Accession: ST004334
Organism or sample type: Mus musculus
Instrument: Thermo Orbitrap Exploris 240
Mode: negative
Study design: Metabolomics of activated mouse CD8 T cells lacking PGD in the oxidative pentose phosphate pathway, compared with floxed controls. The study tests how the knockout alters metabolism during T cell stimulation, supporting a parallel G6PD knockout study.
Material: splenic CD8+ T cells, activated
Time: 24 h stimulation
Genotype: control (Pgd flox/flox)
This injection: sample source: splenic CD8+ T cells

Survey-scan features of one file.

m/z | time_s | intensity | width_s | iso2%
267.091 | 928 | 9.0e4 | 28 | -
589.930 | 928 | 8.9e4 | 19 | -
659.980 | 928 | 8.9e4 | 22 | -
435.951 | 928 | 7.4e4 | 24 | -
619.453 | 929 | 1.7e5 | 21 | -
428.013 | 929 | 1.6e5 | 34 | -
918.981 | 929 | 1.6e5 | 23 | -
677.466 | 929 | 1.3e5 | 18 | -
810.884 | 929 | 9.0e4 | 19 | -
892.888 | 929 | 7.8e4 | 14 | -
682.963 | 929 | 7.4e4 | 10 | -
422.992 | 929 | 7.2e4 | 22 | -
476.451 | 929 | 6.7e4 | 6 | -
649.010 | 930 | 3.9e5 | 25 | -
141.007 | 930 | 2.5e5 | 19 | -
387.041 | 930 | 2.4e5 | 9 | -
602.977 | 930 | 1.7e5 | 17 | -
82.004 | 930 | 1.6e5 | 17 | -
486.006 | 930 | 1.4e5 | 22 | -
643.979 | 930 | 1.3e5 | 11 | -
223.011 | 930 | 1.2e5 | 26 | -
521.966 | 930 | 1.2e5 | 9 | -
696.961 | 930 | 1.1e5 | 19 | -
345.028 | 930 | 9.1e4 | 6 | -
525.970 | 930 | 8.3e4 | 14 | -
705.923 | 930 | 8.3e4 | 16 | -
567.007 | 931 | 5.7e5 | 27 | -
494.969 | 931 | 1.7e5 | 36 | -
705.986 | 931 | 1.6e5 | 15 | -
758.969 | 931 | 1.5e5 | 15 | -
586.483 | 931 | 1.3e5 | 22 | -
340.988 | 931 | 1.2e5 | 37 | -
141.057 | 931 | 1.2e5 | 20 | -
141.042 | 931 | 1.1e5 | 15 | -
741.928 | 931 | 8.6e4 | 16 | -
641.091 | 931 | 7.2e4 | 28 | -
749.943 | 931 | 7.0e4 | 9 | -
412.991 | 932 | 2.5e5 | 32 | -
553.012 | 932 | 2.4e5 | 27 | -
604.958 | 932 | 1.4e5 | 26 | -
671.934 | 932 | 1.3e5 | 30 | -
737.963 | 932 | 1.1e5 | 7 | -
560.978 | 932 | 1.1e5 | 27 | -
183.014 | 932 | 9.7e4 | 9 | -
816.935 | 932 | 9.7e4 | 8 | -
876.970 | 932 | 6.9e4 | 17 | -
636.464 | 933 | 1.5e5 | 22 | -
396.970 | 933 | 1.4e5 | 30 | -
96.757 | 933 | 1.1e5 | 6 | -
140.976 | 933 | 1.0e5 | 28 | -
718.468 | 933 | 9.0e4 | 12 | -
100.010 | 933 | 1.9e5 | 43 | -
781.001 | 933 | 1.9e5 | 18 | -
799.970 | 933 | 1.7e5 | 19 | -
464.470 | 933 | 9.8e4 | 13 | -
659.953 | 934 | 4.2e5 | 26 | -
731.013 | 934 | 1.6e5 | 19 | -
869.928 | 934 | 1.4e5 | 19 | -
623.983 | 934 | 1.3e5 | 22 | -
660.455 | 934 | 1.2e5 | 27 | -
811.951 | 934 | 1.1e5 | 23 | -
840.971 | 934 | 8.0e4 | 8 | -
171.027 | 935 | 2.1e5 | 37 | -
592.029 | 935 | 2.0e5 | 26 | -
674.981 | 935 | 1.7e5 | 16 | -
686.961 | 935 | 1.3e5 | 16 | -
248.997 | 935 | 1.1e5 | 39 | -
305.004 | 935 | 1.0e5 | 20 | -
563.956 | 935 | 1.0e5 | 10 | -
594.948 | 935 | 9.4e4 | 19 | -
835.941 | 935 | 9.2e4 | 24 | -
203.033 | 935 | 7.0e4 | 5 | -
774.966 | 935 | 6.1e4 | 9 | -
291.008 | 936 | 5.5e5 | 27 | -
566.471 | 936 | 4.3e5 | 24 | -
722.963 | 936 | 1.7e5 | 9 | -
633.979 | 936 | 1.5e5 | 24 | -
846.969 | 936 | 1.0e5 | 23 | -
828.990 | 936 | 7.1e4 | 11 | -
387.041 | 937 | 3.8e5 | 9 | -
700.955 | 937 | 3.8e5 | 22 | -
681.963 | 937 | 3.6e5 | 27 | -
554.490 | 937 | 3.0e5 | 23 | -
710.982 | 937 | 2.5e5 | 17 | -
744.912 | 937 | 2.3e5 | 34 | -
201.020 | 937 | 1.8e5 | 51 | -
442.963 | 937 | 1.4e5 | 26 | -
738.958 | 937 | 1.1e5 | 21 | -
373.009 | 938 | 5.0e5 | 25 | -
786.923 | 938 | 4.4e5 | 30 | -
505.472 | 938 | 2.4e5 | 20 | -
537.017 | 938 | 2.4e5 | 19 | -
331.000 | 938 | 1.8e5 | 35 | -
904.986 | 938 | 1.5e5 | 24 | -
717.995 | 938 | 1.1e5 | 15 | -
305.042 | 938 | 1.0e5 | 24 | -
846.944 | 938 | 7.4e4 | 10 | -
264.016 | 939 | 7.3e5 | 37 | -
692.939 | 939 | 3.3e5 | 24 | -
676.993 | 939 | 3.3e5 | 16 | -
628.979 | 939 | 2.9e5 | 20 | -
494.995 | 939 | 2.5e5 | 27 | -
429.022 | 939 | 2.5e5 | 28 | -
914.987 | 939 | 2.4e5 | 16 | -
73.000 | 939 | 2.4e5 | 22 | -
525.468 | 939 | 2.3e5 | 16 | -
607.974 | 939 | 1.7e5 | 16 | -
823.008 | 939 | 1.6e5 | 18 | -
541.966 | 939 | 1.5e5 | 21 | -
712.935 | 939 | 1.4e5 | 20 | -
636.995 | 939 | 1.3e5 | 19 | -
670.481 | 939 | 6.5e4 | 7 | -
893.953 | 939 | 6.3e4 | 10 | -
305.012 | 940 | 5.3e5 | 17 | -
225.024 | 940 | 5.2e5 | 27 | -
635.041 | 940 | 3.4e5 | 21 | -
345.009 | 940 | 3.3e5 | 17 | -
470.024 | 940 | 2.8e5 | 16 | -
689.476 | 940 | 2.5e5 | 24 | -
576.999 | 940 | 2.4e5 | 27 | -
305.008 | 940 | 2.1e5 | 17 | -
387.003 | 940 | 1.7e5 | 15 | -
533.950 | 940 | 1.4e5 | 20 | -
127.997 | 940 | 8.4e4 | 19 | -
223.033 | 940 | 6.8e4 | 5 | -
862.004 | 941 | 3.2e5 | 19 | -
740.981 | 941 | 2.5e5 | 23 | -
717.044 | 941 | 2.5e5 | 14 | -
753.937 | 941 | 1.8e5 | 18 | -
880.048 | 941 | 1.5e5 | 16 | -
224.016 | 941 | 1.3e5 | 33 | -
144.024 | 941 | 1.3e5 | 27 | -
811.979 | 941 | 1.2e5 | 23 | -
504.996 | 941 | 1.0e5 | 25 | -
472.037 | 941 | 9.5e4 | 16 | -
783.460 | 941 | 9.3e4 | 20 | -
604.472 | 941 | 8.0e4 | 5 | -
533.992 | 942 | 6.9e5 | 18 | -
884.957 | 942 | 6.6e5 | 25 | -
640.458 | 942 | 4.3e5 | 25 | -
141.008 | 942 | 4.3e5 | 5 | -
141.027 | 942 | 3.4e5 | 10 | -
768.522 | 942 | 2.5e5 | 4 | -
804.464 | 942 | 2.4e5 | 22 | -
636.493 | 942 | 2.3e5 | 16 | -
938.949 | 942 | 1.9e5 | 17 | -
833.985 | 942 | 1.8e5 | 5 | -
727.521 | 942 | 1.7e5 | 18 | -
648.975 | 942 | 1.7e5 | 22 | -
944.008 | 942 | 1.5e5 | 15 | -
903.508 | 942 | 1.5e5 | 12 | -
730.978 | 942 | 1.1e5 | 11 | -
140.993 | 942 | 9.2e4 | 17 | -
876.942 | 942 | 7.9e4 | 6 | -
823.985 | 942 | 7.8e4 | 10 | -
968.971 | 942 | 6.7e4 | 12 | -
86.255 | 942 | 5.9e4 | 15 | -
985.010 | 943 | 7.2e5 | 19 | -
791.983 | 943 | 6.4e5 | 20 | -
803.963 | 943 | 6.4e5 | 20 | -
305.012 | 943 | 5.5e5 | 14 | -
657.498 | 943 | 5.3e5 | 17 | -
616.497 | 943 | 4.7e5 | 19 | -
722.461 | 943 | 3.4e5 | 23 | -
595.492 | 943 | 3.2e5 | 20 | -
845.466 | 943 | 3.0e5 | 18 | -
821.505 | 943 | 2.5e5 | 13 | -
610.936 | 943 | 2.4e5 | 17 | -
886.467 | 943 | 2.1e5 | 15 | -
775.443 | 943 | 2.0e5 | 12 | -
76.256 | 943 | 2.0e5 | 17 | -
693.440 | 943 | 1.5e5 | 16 | -
915.489 | 943 | 1.5e5 | 11 | -
956.490 | 943 | 1.3e5 | 13 | -
478.974 | 943 | 1.3e5 | 32 | -
979.952 | 943 | 1.3e5 | 11 | -
951.931 | 943 | 1.2e5 | 16 | -
771.479 | 943 | 9.5e4 | 5 | -
874.988 | 943 | 7.8e4 | 14 | -
512.987 | 943 | 6.5e5 | 25 | -
710.480 | 943 | 6.1e5 | 21 | -
860.996 | 943 | 5.5e5 | 24 | -
305.035 | 943 | 5.2e5 | 23 | -
305.032 | 943 | 4.9e5 | 17 | -
739.502 | 943 | 4.5e5 | 14 | -
387.041 | 943 | 4.2e5 | 10 | -
387.038 | 943 | 4.0e5 | 16 | -
681.459 | 943 | 3.6e5 | 24 | -
686.018 | 943 | 3.5e5 | 14 | -
347.018 | 943 | 3.4e5 | 34 | -
587.977 | 943 | 3.1e5 | 12 | -
856.946 | 943 | 2.8e5 | 16 | -
669.982 | 943 | 2.7e5 | 16 | -
770.978 | 943 | 2.4e5 | 12 | -
782.958 | 943 | 2.2e5 | 21 | -
469.046 | 943 | 2.0e5 | 16 | -
909.927 | 943 | 1.6e5 | 9 | -
673.029 | 943 | 1.6e5 | 19 | -
796.958 | 943 | 1.5e5 | 23 | -
742.458 | 943 | 1.2e5 | 26 | -
82.112 | 943 | 1.2e5 | 19 | -
682.963 | 943 | 1.2e5 | 10 | -
685.976 | 943 | 9.6e4 | 18 | -
248.986 | 943 | 8.6e4 | 15 | -
117.259 | 943 | 8.5e4 | 16 | -
856.970 | 943 | 7.5e4 | 19 | -
635.992 | 944 | 5.6e5 | 20 | -
868.926 | 944 | 4.2e5 | 28 | -
546.474 | 944 | 3.8e5 | 24 | -
463.969 | 944 | 2.4e5 | 29 | -
659.002 | 944 | 2.2e5 | 24 | -
967.968 | 944 | 2.0e5 | 16 | -
645.016 | 944 | 1.9e5 | 15 | -
927.470 | 944 | 1.6e5 | 17 | -
96.758 | 944 | 1.5e5 | 13 | -
942.999 | 944 | 1.2e5 | 22 | -
471.985 | 944 | 1.1e5 | 25 | -
183.014 | 944 | 1.1e5 | 11 | -
283.961 | 944 | 1.1e5 | 20 | -
642.982 | 944 | 8.7e4 | 11 | -
604.015 | 944 | 7.1e4 | 9 | -
713.437 | 944 | 6.2e4 | 7 | -
879.046 | 945 | 5.6e5 | 16 | -
832.984 | 945 | 5.2e5 | 18 | -
455.013 | 945 | 3.1e5 | 23 | -
768.022 | 945 | 2.7e5 | 16 | -
209.004 | 945 | 2.5e5 | 34 | -
961.049 | 945 | 2.1e5 | 14 | -
822.983 | 945 | 2.1e5 | 26 | -
809.023 | 945 | 2.1e5 | 16 | -
582.968 | 945 | 2.0e5 | 20 | -
850.025 | 945 | 2.0e5 | 12 | -
827.924 | 945 | 1.6e5 | 19 | -
823.960 | 945 | 1.4e5 | 16 | -
794.939 | 945 | 1.3e5 | 21 | -
939.449 | 945 | 1.3e5 | 15 | -
619.020 | 945 | 1.2e5 | 11 | -
203.087 | 945 | 1.2e5 | 24 | -
838.043 | 945 | 1.1e5 | 13 | -
745.920 | 945 | 1.1e5 | 30 | -
944.510 | 945 | 9.5e4 | 13 | -
787.926 | 945 | 9.5e4 | 22 | -
342.977 | 945 | 8.7e4 | 11 | -
587.476 | 946 | 6.8e5 | 26 | -
388.021 | 946 | 5.0e5 | 26 | -
698.500 | 946 | 5.0e5 | 18 | -
729.976 | 946 | 4.7e5 | 21 | -
792.484 | 946 | 4.3e5 | 16 | -
727.020 | 946 | 3.9e5 | 12 | -
575.495 | 946 | 3.6e5 | 20 | -
70.338 | 946 | 3.1e5 | 16 | -
346.009 | 946 | 2.3e5 | 38 | -
699.000 | 946 | 2.0e5 | 16 | -
792.985 | 946 | 1.9e5 | 5 | -
603.971 | 946 | 1.8e5 | 19 | -
686.519 | 946 | 1.6e5 | 15 | -
645.960 | 946 | 1.4e5 | 21 | -
413.002 | 946 | 1.3e5 | 27 | -
891.026 | 946 | 1.3e5 | 5 | -
677.495 | 946 | 1.2e5 | 19 | -
521.967 | 946 | 1.1e5 | 12 | -
635.015 | 946 | 1.1e5 | 28 | -
505.973 | 946 | 9.5e4 | 13 | -
754.949 | 946 | 9.1e4 | 21 | -
779.961 | 946 | 8.9e4 | 5 | -
897.515 | 946 | 7.8e4 | 10 | -
628.477 | 947 | 6.9e5 | 20 | -
780.002 | 947 | 6.6e5 | 16 | -
528.967 | 947 | 4.8e5 | 22 | -
618.951 | 947 | 4.6e5 | 29 | -
607.472 | 947 | 4.2e5 | 13 | -
873.986 | 947 | 3.9e5 | 14 | -
885.966 | 947 | 3.8e5 | 17 | -
741.957 | 947 | 3.5e5 | 14 | -
774.943 | 947 | 3.5e5 | 22 | -
763.462 | 947 | 3.5e5 | 21 | -
182.013 | 947 | 3.4e5 | 41 | -
966.961 | 947 | 3.3e5 | 24 | -
815.944 | 947 | 2.7e5 | 22 | -
513.488 | 947 | 2.4e5 | 13 | -
897.947 | 947 | 2.2e5 | 17 | -
623.969 | 947 | 1.9e5 | 12 | -
96.758 | 947 | 1.6e5 | 5 | -
546.975 | 947 | 1.4e5 | 26 | -
554.991 | 947 | 1.3e5 | 23 | -
545.481 | 947 | 1.2e5 | 26 | -
592.977 | 947 | 1.2e5 | 4 | -
996.991 | 947 | 1.0e5 | 16 | -
664.971 | 947 | 9.7e4 | 14 | -
79.450 | 947 | 9.6e4 | 15 | -
586.933 | 947 | 8.7e4 | 7 | -
915.989 | 947 | 8.2e4 | 11 | -
672.945 | 947 | 8.0e4 | 12 | -
557.954 | 948 | 6.4e5 | 28 | -
658.977 | 948 | 4.4e5 | 29 | -
651.938 | 948 | 3.6e5 | 27 | -
733.941 | 948 | 3.3e5 | 23 | -
950.929 | 948 | 3.2e5 | 25 | -
610.970 | 948 | 2.9e5 | 16 | -
470.024 | 948 | 2.8e5 | 5 | -
599.456 | 948 | 2.7e5 | 29 | -
632.953 | 948 | 2.6e5 | 13 | -
306.019 | 948 | 2.6e5 | 28 | -
826.916 | 948 | 2.1e5 | 32 | -
576.973 | 948 | 2.0e5 | 34 | -
714.956 | 948 | 1.9e5 | 17 | -
644.974 | 948 | 1.9e5 | 15 | -
701.457 | 948 | 1.8e5 | 22 | -
562.970 | 948 | 1.8e5 | 17 | -
857.446 | 948 | 1.6e5 | 15 | -
615.953 | 948 | 1.6e5 | 9 | -
73.030 | 948 | 1.5e5 | 24 | -
697.957 | 948 | 1.4e5 | 12 | -
709.938 | 948 | 1.2e5 | 6 | -
652.439 | 948 | 1.1e5 | 16 | -
308.031 | 948 | 1.1e5 | 20 | -
663.918 | 948 | 1.0e5 | 10 | -
551.975 | 948 | 8.4e4 | 9 | -
75.663 | 948 | 8.0e4 | 22 | -
705.420 | 948 | 6.8e4 | 6 | -
492.006 | 948 | 5.9e4 | 10 | -
446.963 | 949 | 7.4e5 | 29 | -
720.951 | 949 | 6.0e5 | 31 | -
577.950 | 949 | 3.5e5 | 17 | -
550.949 | 949 | 3.0e5 | 17 | -
468.945 | 949 | 2.6e5 | 14 | -
475.950 | 949 | 2.6e5 | 7 | -
142.012 | 949 | 2.3e5 | 40 | -
517.453 | 949 | 1.5e5 | 5 | -
574.953 | 949 | 1.5e5 | 7 | -
908.918 | 949 | 1.4e5 | 30 | -
764.941 | 949 | 8.8e4 | 15 | -
638.948 | 950 | 5.9e5 | 34 | -
483.965 | 950 | 4.0e5 | 33 | -
78.959 | 950 | 2.9e5 | 10 | -
536.948 | 950 | 2.8e5 | 30 | -
630.932 | 950 | 1.6e5 | 6 | -
484.466 | 950 | 1.1e5 | 6 | -
738.917 | 950 | 9.5e4 | 4 | -
221.031 | 950 | 9.3e4 | 10 | -
500.964 | 950 | 9.0e4 | 7 | -
696.932 | 950 | 7.6e4 | 7 | -
704.920 | 951 | 4.4e5 | 33 | -
622.916 | 951 | 4.1e5 | 6 | -
556.944 | 951 | 3.6e5 | 6 | -
386.942 | 951 | 2.2e5 | 9 | -
528.932 | 951 | 1.9e5 | 6 | -
495.946 | 951 | 1.9e5 | 19 | -
662.909 | 951 | 1.9e5 | 9 | -
411.981 | 951 | 1.6e5 | 9 | -
548.957 | 951 | 9.4e4 | 6 | -
589.930 | 951 | 8.4e4 | 6 | -
470.925 | 951 | 8.3e4 | 5 | -
454.944 | 951 | 8.3e4 | 4 | -
614.929 | 951 | 8.1e4 | 4 | -
540.913 | 952 | 3.2e5 | 4 | -
196.994 | 952 | 2.8e5 | 4 | -
580.906 | 952 | 1.8e5 | 6 | -
564.874 | 952 | 1.6e5 | 4 | -
646.878 | 952 | 1.5e5 | 7 | -
487.930 | 952 | 1.4e5 | 4 | -
329.980 | 952 | 1.3e5 | 8 | -
264.008 | 952 | 1.2e5 | 18 | -
413.942 | 952 | 1.2e5 | 4 | -
728.881 | 952 | 1.1e5 | 12 | -
574.911 | 952 | 8.9e4 | 4 | -
507.927 | 952 | 7.9e4 | 5 | -
314.969 | 952 | 7.8e4 | 6 | -
113.022 | 952 | 7.4e4 | 4 | -
466.925 | 952 | 6.5e4 | 3 | -
686.870 | 952 | 6.3e4 | 4 | -
451.974 | 952 | 6.1e4 | 5 | -
508.938 | 952 | 5.6e4 | 4 | -
280.969 | 952 | 5.4e4 | 5 | -
172.958 | 953 | 7.0e5 | 4 | -
310.935 | 953 | 5.3e5 | 5 | -
392.937 | 953 | 3.8e5 | 5 | -
474.940 | 953 | 3.2e5 | 6 | -
304.940 | 953 | 2.5e5 | 6 | -
344.957 | 953 | 2.4e5 | 6 | -
458.909 | 953 | 2.0e5 | 5 | -
147.947 | 953 | 1.4e5 | 18 | -
466.953 | 953 | 1.2e5 | 7 | -
76.970 | 953 | 1.2e5 | 24 | -
302.948 | 953 | 1.2e5 | 5 | -
384.949 | 953 | 1.0e5 | 5 | -
436.927 | 953 | 9.5e4 | 4 | -
354.923 | 953 | 9.2e4 | 4 | -
369.971 | 953 | 8.1e4 | 5 | -
498.902 | 953 | 7.5e4 | 4 | -
482.870 | 953 | 7.4e4 | 4 | -
388.920 | 953 | 7.4e4 | 4 | -
232.965 | 953 | 7.1e4 | 4 | -
173.957 | 953 | 7.0e4 | 4 | -
410.903 | 953 | 5.9e4 | 5 | -
242.965 | 953 | 5.9e4 | 8 | -
641.091 | 953 | 5.5e4 | 14 | -
149.945 | 953 | 5.3e4 | 13 | -
160.962 | 953 | 5.1e4 | 8 | -
245.997 | 953 | 4.8e4 | 3 | -
